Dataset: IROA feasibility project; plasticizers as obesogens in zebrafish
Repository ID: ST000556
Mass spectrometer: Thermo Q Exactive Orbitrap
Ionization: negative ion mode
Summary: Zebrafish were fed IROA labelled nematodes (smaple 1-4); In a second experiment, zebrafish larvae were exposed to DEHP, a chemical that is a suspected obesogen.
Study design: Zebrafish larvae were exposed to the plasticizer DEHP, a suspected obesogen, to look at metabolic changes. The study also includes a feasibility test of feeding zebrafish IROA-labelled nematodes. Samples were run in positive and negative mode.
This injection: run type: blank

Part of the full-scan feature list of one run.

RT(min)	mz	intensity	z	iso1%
5.73	121.030	1.2e4	-	-
5.74	306.944	5.7e3	-	-
5.75	88.901	3.6e4	-	-
5.75	231.978	9.4e3	-	-
5.75	148.944	5.5e3	-	-
5.76	140.986	1.3e4	-	-
5.76	96.009	1.3e4	-	-
5.76	196.941	6.2e3	-	-
5.77	166.924	1.2e4	-	-
5.77	156.962	9.6e3	-	-
5.78	208.947	1.1e4	-	-
5.81	231.932	8.8e3	-	-
5.81	306.944	5.6e3	-	-
5.82	92.025	2.3e4	-	-
5.82	330.923	9.0e3	-	-
5.83	88.901	4.1e4	-	-
5.85	80.974	2.8e4	-	-
5.85	150.962	1.2e4	-	-
5.86	229.963	9.3e3	-	-
5.86	93.008	2.2e4	-	-
5.87	127.999	2.0e4	-	-
5.88	174.004	1.4e4	-	-
5.88	178.957	1.1e4	-	-
5.89	440.884	9.8e3	-	-
5.89	536.897	9.7e3	-	-
5.89	157.979	9.5e3	-	-
5.89	124.028	5.7e3	-	-
5.90	89.076	3.5e4	-	-
5.90	88.901	3.2e4	-	-
5.90	216.939	7.2e3	-	-
5.91	134.009	1.0e4	-	-
5.91	146.946	2.2e4	-	-
5.91	219.893	1.3e4	-	-
5.94	156.963	9.8e3	-	-
5.94	374.912	1.0e4	-	-
5.95	138.965	1.3e4	-	-
5.95	88.901	3.0e4	-	-
5.96	286.933	7.6e3	-	-
5.96	229.915	5.4e3	-	-
5.97	73.996	1.1e4	-	-
5.97	180.900	9.9e3	-	-
5.97	136.932	1.1e4	-	-
5.98	446.900	7.8e3	-	-
5.99	89.024	2.9e4	-	-
5.99	140.981	6.2e3	-	-
5.99	90.995	5.6e3	-	-
5.99	259.876	1.7e4	-	-
5.99	340.937	5.6e3	-	-
6.00	90.980	8.8e3	-	-
6.00	198.894	8.0e3	-	-
6.00	306.944	5.4e3	-	-
6.01	222.936	5.7e3	-	-
6.03	115.015	2.0e4	-	-
6.03	211.981	1.7e4	-	-
6.03	128.035	9.4e3	-	-
6.03	144.976	9.7e3	-	-
6.03	162.004	8.7e3	-	-
6.04	146.010	2.9e4	-	-
6.04	290.948	7.8e3	-	-
6.04	89.024	2.1e4	-	-
6.04	157.979	8.6e3	-	-
6.05	93.007	2.2e4	-	-
6.05	440.886	8.6e3	-	-
6.05	128.010	7.8e3	-	-
6.05	149.009	2.4e4	-	-
6.05	155.010	1.9e4	-	-
6.05	201.015	1.8e4	-	-
6.05	126.031	8.8e3	-	-
6.05	256.901	8.7e3	-	-
6.05	91.094	7.7e3	-	-
6.05	216.939	6.7e3	-	-
6.06	184.970	1.0e4	-	-
6.06	202.970	1.1e4	-	-
6.06	198.894	1.0e4	-	-
6.07	197.940	5.3e3	-	-
6.08	78.958	1.4e4	-	-
6.08	100.985	1.2e4	-	-
6.09	112.999	3.8e4	-	-
6.09	173.020	1.0e4	-	-
6.09	101.024	8.9e3	-	-
6.09	320.886	7.8e3	-	-
6.10	189.999	1.5e4	-	-
6.10	103.999	1.2e4	-	-
6.12	89.074	4.4e4	-	-
6.12	156.963	1.0e4	-	-
6.13	302.899	8.1e3	-	-
6.14	101.007	2.2e4	-	-
6.14	231.956	1.1e4	-	-
6.14	208.947	9.1e3	-	-
6.15	89.075	4.4e4	-	-
6.15	88.899	4.0e4	-	-
6.15	148.944	8.9e3	-	-
6.16	88.901	2.7e4	-	-
6.16	115.051	8.9e3	-	-
6.16	89.076	3.2e4	-	-
6.16	183.041	8.0e3	-	-
6.16	340.938	7.9e3	-	-
6.16	286.934	7.9e3	-	-
6.17	440.885	9.1e3	-	-
6.17	217.962	8.6e3	-	-
6.17	134.865	1.0e4	-	-
6.18	305.942	1.2e4	-	-
6.18	320.887	7.8e3	-	-
6.18	536.897	8.8e3	-	-
6.18	256.901	8.1e3	-	-
6.19	180.900	8.7e3	-	-
6.19	90.980	8.8e3	-	-
6.19	197.940	8.6e3	-	-
6.19	203.031	7.8e3	-	-
6.20	158.009	2.1e4	-	-
6.20	196.941	1.0e4	-	-
6.21	121.986	7.5e3	-	-
6.22	115.999	2.8e4	-	-
6.22	112.015	8.4e3	-	-
6.23	89.075	4.6e4	-	-
6.23	89.024	2.5e4	-	-
6.23	259.876	1.2e4	-	-
6.24	168.041	9.0e3	-	-
6.24	228.026	8.9e3	-	-
6.24	156.962	8.6e3	-	-
6.24	128.959	7.5e3	-	-
6.24	86.007	1.5e4	-	-
6.24	208.917	1.2e4	-	-
6.24	143.009	1.0e4	-	-
6.25	131.018	9.0e3	-	-
6.25	290.948	7.7e3	-	-
6.26	172.970	1.1e4	-	-
6.26	90.019	9.6e3	-	-
6.26	173.020	8.5e3	-	-
6.27	89.075	4.0e4	-	-
6.27	184.970	1.0e4	-	-
6.27	166.062	9.0e3	-	-
6.27	88.899	4.0e4	-	-
6.27	160.025	1.6e4	-	-
6.28	88.901	1.8e4	-	-
6.28	231.025	1.6e4	-	-
6.28	224.963	1.4e4	-	-
6.28	114.990	1.3e4	-	-
6.28	185.020	1.3e4	-	-
6.28	90.980	1.0e4	-	-
6.29	246.944	1.1e4	-	-
6.29	268.953	1.0e4	-	-
6.29	104.007	5.7e3	-	-
6.30	100.985	1.0e4	-	-
6.31	132.868	1.1e4	-	-
6.31	199.036	8.4e3	-	-
6.31	120.002	8.2e3	-	-
6.31	374.912	7.8e3	-	-
6.32	94.980	1.1e4	-	-
6.33	187.036	2.7e4	-	-
6.33	127.999	1.8e4	-	-
6.33	175.036	9.3e3	-	-
6.33	272.052	8.3e3	-	-
6.33	133.014	2.5e4	-	-
6.34	97.004	2.1e4	-	-
6.34	88.899	3.6e4	-	-
6.34	82.971	1.3e4	-	-
6.34	144.923	8.4e3	-	-
6.35	536.897	8.8e3	-	-
6.35	156.962	7.7e3	-	-
6.36	305.942	1.1e4	-	-
6.36	176.952	6.5e3	-	-
6.36	134.009	9.1e3	-	-
6.37	185.020	1.0e4	-	-
6.37	71.013	7.4e3	-	-
6.37	140.980	6.5e3	-	-
6.38	178.977	1.3e4	-	-
6.39	132.995	8.4e3	-	-
6.39	91.094	5.8e3	-	-
6.40	242.042	1.5e4	-	-
6.40	222.947	8.4e3	-	-
6.41	286.934	8.2e3	-	-
6.41	176.020	7.7e3	-	-
6.42	88.901	3.1e4	-	-
6.43	157.979	7.2e3	-	-
6.43	127.999	1.2e4	-	-
6.43	90.019	1.0e4	-	-
6.44	85.012	1.3e4	-	-
6.44	188.933	7.3e3	-	-
6.45	204.015	7.6e3	-	-
6.45	134.047	7.0e3	-	-
6.45	203.031	6.0e3	-	-
6.46	232.914	1.1e4	-	-
6.46	146.046	1.2e4	-	-
6.46	112.015	9.7e3	-	-
6.46	198.894	9.3e3	-	-
6.46	176.020	6.1e3	-	-
6.47	156.962	7.8e3	-	-
6.47	151.015	7.2e3	-	-
6.47	230.041	6.8e3	-	-
6.48	219.893	1.1e4	-	-
6.48	137.981	9.2e3	-	-
6.48	253.058	8.0e3	-	-
6.48	215.031	1.2e4	-	-
6.48	256.057	7.4e3	-	-
6.49	203.031	7.2e3	-	-
6.50	169.026	3.2e4	-	-
6.50	217.962	1.1e4	-	-
6.50	318.829	7.7e3	-	-
6.50	171.041	3.4e4	-	-
6.50	123.902	9.5e3	-	-
6.51	139.015	2.7e4	-	-
6.51	142.015	2.5e4	-	-
6.51	111.973	7.0e3	-	-
6.52	140.981	7.9e3	-	-
6.53	328.908	8.0e3	-	-
6.53	104.007	6.2e3	-	-
6.53	199.981	2.1e4	-	-
6.53	150.962	7.4e3	-	-
6.53	176.047	6.8e3	-	-
6.54	104.035	9.5e3	-	-
6.54	196.941	7.8e3	-	-
6.54	126.019	2.7e4	-	-
6.54	100.040	2.2e4	-	-
6.54	85.012	1.1e4	-	-
6.54	120.020	9.6e3	-	-
6.54	185.057	9.2e3	-	-
6.54	90.981	8.9e3	-	-
6.54	179.058	6.5e3	-	-
6.55	189.052	7.9e3	-	-
6.55	89.075	4.2e4	-	-
6.55	112.989	1.3e4	-	-
6.55	259.876	1.1e4	-	-
6.55	114.936	6.8e3	-	-
6.56	88.899	3.5e4	-	-
6.56	90.912	6.4e3	-	-
6.56	157.062	8.9e3	-	-
6.56	173.056	8.1e3	-	-
6.57	71.013	6.4e3	-	-
6.58	140.035	6.1e3	-	-
6.58	145.025	1.6e4	-	-
6.58	204.015	6.6e3	-	-
6.58	134.009	6.5e3	-	-
6.59	96.032	8.0e3	-	-
6.59	199.007	7.2e3	-	-
6.60	127.999	1.2e4	-	-
6.60	222.936	6.3e3	-	-
6.60	96.020	6.3e3	-	-
6.60	73.996	1.2e4	-	-
6.60	135.031	7.7e3	-	-
6.60	226.966	6.5e3	-	-
6.61	117.030	1.0e4	-	-
6.63	230.041	7.7e3	-	-
6.63	162.041	7.6e3	-	-
6.63	202.970	7.5e3	-	-
6.63	91.093	6.3e3	-	-
6.63	88.901	3.2e4	-	-
6.63	208.917	1.1e4	-	-
6.63	198.894	9.4e3	-	-
6.63	181.025	7.1e3	-	-
6.64	243.947	5.9e3	-	-
6.64	93.028	5.6e3	-	-
6.64	93.007	2.4e4	-	-
6.64	121.986	6.6e3	-	-
6.65	109.004	1.3e4	-	-
6.65	88.899	2.3e4	-	-
6.65	127.998	8.7e3	-	-
6.66	89.075	3.6e4	-	-
6.66	130.966	5.9e3	-	-
6.66	115.051	8.7e3	-	-
6.67	259.876	1.3e4	-	-
6.67	536.898	6.6e3	-	-
6.68	237.063	7.1e3	-	-
6.68	124.004	7.1e3	-	-
6.68	94.994	6.0e3	-	-
6.68	96.009	4.6e4	-	-
6.68	153.030	2.9e4	-	-
6.68	95.024	2.8e4	-	-
6.68	200.934	7.0e3	-	-
6.68	151.015	6.0e3	-	-
6.68	144.030	3.2e4	-	-
6.68	72.008	8.8e3	-	-
6.68	142.034	6.9e3	-	-
6.68	94.924	6.5e3	-	-
6.69	90.980	9.5e3	-	-
6.70	124.015	8.6e3	-	-
6.70	156.030	7.8e3	-	-
6.71	127.999	9.4e3	-	-
6.71	89.010	4.6e4	-	-
6.71	198.052	1.4e4	-	-
6.71	196.037	1.0e4	-	-
6.71	93.009	7.1e3	-	-
6.72	217.962	1.3e4	-	-
6.73	94.980	1.1e4	-	-
6.73	73.996	7.6e3	-	-
6.73	115.040	6.2e3	-	-
6.73	115.023	5.8e3	-	-
6.74	170.057	1.2e4	-	-
6.74	167.046	8.0e3	-	-
6.74	302.899	7.7e3	-	-
6.74	160.976	7.3e3	-	-
6.74	167.991	6.3e3	-	-
6.74	330.923	5.7e3	-	-
6.74	112.989	1.8e4	-	-
6.74	89.076	1.2e4	-	-
6.74	147.041	9.1e3	-	-
6.74	133.052	5.8e3	-	-
6.75	88.965	4.2e4	-	-
6.75	256.901	7.0e3	-	-
6.75	151.015	6.5e3	-	-
6.76	73.996	8.2e3	-	-
6.76	143.010	6.6e3	-	-
6.76	95.025	3.4e4	-	-
6.76	127.999	8.2e3	-	-
6.76	174.041	7.1e3	-	-
6.76	221.068	5.9e3	-	-
6.77	89.075	3.9e4	-	-
6.77	74.024	1.6e4	-	-
6.77	98.036	1.5e4	-	-
6.77	87.019	1.3e4	-	-
6.77	85.012	1.0e4	-	-
6.77	214.047	9.1e3	-	-
6.77	91.093	8.3e3	-	-
6.77	88.899	3.4e4	-	-
6.77	124.004	7.5e3	-	-
6.77	90.912	7.5e3	-	-
6.77	197.940	7.3e3	-	-
6.78	131.046	1.3e4	-	-
6.78	226.047	1.0e4	-	-
6.78	135.031	8.7e3	-	-
6.78	334.923	8.2e3	-	-
6.79	188.933	6.2e3	-	-
6.79	91.026	1.1e4	-	-
6.79	186.052	8.8e3	-	-
6.79	154.974	8.3e3	-	-
6.80	105.019	1.4e4	-	-
6.80	100.985	9.7e3	-	-
6.80	128.046	5.6e3	-	-
6.80	316.947	9.4e3	-	-
6.80	165.042	8.8e3	-	-
6.80	118.041	7.3e3	-	-
6.81	157.979	7.0e3	-	-
6.82	238.878	8.4e3	-	-
6.82	307.929	6.5e3	-	-
6.82	238.931	6.0e3	-	-
6.82	90.980	1.0e4	-	-
6.82	269.052	5.8e3	-	-
6.83	88.965	4.2e4	-	-
6.83	196.036	8.4e3	-	-
6.83	110.025	2.6e4	-	-
6.83	107.044	5.6e3	-	-
6.84	308.915	9.1e3	-	-
6.84	318.830	6.5e3	-	-
6.84	86.024	4.0e4	-	-
6.85	184.036	1.0e4	-	-
6.85	157.062	8.3e3	-	-
6.85	132.995	6.9e3	-	-
6.85	206.973	5.7e3	-	-
6.85	103.014	4.1e4	-	-
6.85	101.007	1.5e4	-	-
6.85	85.012	1.1e4	-	-
6.85	94.029	6.6e3	-	-
6.85	127.015	3.2e4	-	-
6.85	121.986	5.5e3	-	-
6.86	232.944	5.5e3	-	-
6.86	212.067	6.9e3	-	-
6.87	89.075	3.4e4	-	-
6.87	88.899	2.5e4	-	-
6.87	261.951	7.9e3	-	-
6.87	91.094	7.4e3	-	-
6.88	202.941	6.6e3	-	-
6.89	136.932	8.8e3	-	-
6.89	86.001	5.6e3	-	-
6.90	156.030	7.5e3	-	-
6.90	180.041	2.3e4	-	-
6.90	144.992	6.6e3	-	-
6.90	154.928	5.4e3	-	-
6.90	283.069	7.3e3	-	-
6.90	200.068	7.0e3	-	-
6.90	268.953	6.4e3	-	-
6.91	161.046	8.0e3	-	-
6.91	307.929	6.7e3	-	-
6.91	127.999	6.3e3	-	-
6.91	157.025	4.4e4	-	-
6.91	124.015	7.7e3	-	-
6.91	199.937	6.4e3	-	-
6.91	94.994	5.6e3	-	-
6.92	97.040	4.4e4	-	-
6.92	96.009	4.1e4	-	-
6.92	91.030	1.8e4	-	-
6.92	85.012	1.2e4	-	-
6.92	90.009	1.1e4	-	-
6.92	128.010	8.1e3	-	-
6.92	84.020	7.8e3	-	-
6.92	175.036	7.7e3	-	-
6.92	92.974	6.5e3	-	-
6.92	189.999	5.8e3	-	-
6.92	109.986	5.5e3	-	-
6.92	138.031	3.8e4	-	-
6.92	88.899	2.0e4	-	-
6.92	156.041	1.9e4	-	-
6.92	182.057	1.8e4	-	-
6.92	210.052	1.2e4	-	-
6.92	117.030	1.0e4	-	-
6.92	173.056	9.8e3	-	-
6.92	226.047	9.6e3	-	-
6.92	201.051	7.6e3	-	-
6.92	238.878	7.4e3	-	-
6.92	223.083	5.8e3	-	-
6.93	112.989	1.6e4	-	-
